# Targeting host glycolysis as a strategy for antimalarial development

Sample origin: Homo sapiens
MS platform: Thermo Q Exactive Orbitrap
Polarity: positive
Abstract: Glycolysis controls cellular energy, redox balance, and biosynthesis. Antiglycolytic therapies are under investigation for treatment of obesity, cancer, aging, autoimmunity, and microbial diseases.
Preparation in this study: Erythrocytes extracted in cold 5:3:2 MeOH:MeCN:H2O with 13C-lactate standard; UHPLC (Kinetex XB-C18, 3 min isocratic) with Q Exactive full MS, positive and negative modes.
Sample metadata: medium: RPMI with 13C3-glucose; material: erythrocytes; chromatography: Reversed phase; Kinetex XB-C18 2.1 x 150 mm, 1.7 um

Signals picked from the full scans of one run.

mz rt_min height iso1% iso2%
205.928 0.74 7.8e4 - -
217.957 0.75 1.4e5 - -
303.058 0.75 1.3e5 - -
280.868 0.75 8.3e4 - -
355.855 0.75 7.5e4 - -
126.066 0.75 6.1e4 - -
173.117 0.75 5.5e4 - -
258.887 0.77 1.2e5 - -
96.962 0.77 6.7e4 - -
101.097 0.77 6.3e4 - -
131.107 0.77 6.0e4 - -
202.988 0.79 1.3e5 - -
154.942 0.79 1.2e5 - -
236.939 0.79 1.2e5 - -
161.012 0.79 8.8e4 - -
179.972 0.79 8.6e4 - -
307.083 0.79 8.4e4 - -
152.128 0.79 8.1e4 - -
178.167 0.79 7.7e4 - -
102.128 0.79 7.3e4 - -
112.956 0.79 6.9e4 - -
236.209 0.79 6.9e4 - -
193.144 0.79 6.3e4 - -
174.977 0.79 6.3e4 - -
156.066 0.79 6.2e4 - -
183.077 0.79 6.0e4 - -
201.008 0.80 2.1e5 - -
238.928 0.80 1.5e5 - -
215.912 0.80 9.4e4 - -
111.092 0.80 7.1e4 - -
162.967 0.80 6.1e4 - -
210.933 0.81 1.5e5 - -
392.287 0.81 5.7e4 - -
141.983 0.82 2.8e5 - -
156.991 0.82 2.6e5 - -
117.960 0.82 2.2e5 - -
90.508 0.82 1.7e5 - -
195.949 0.82 1.7e5 - -
275.889 0.82 1.6e5 - -
227.983 0.82 1.2e5 - -
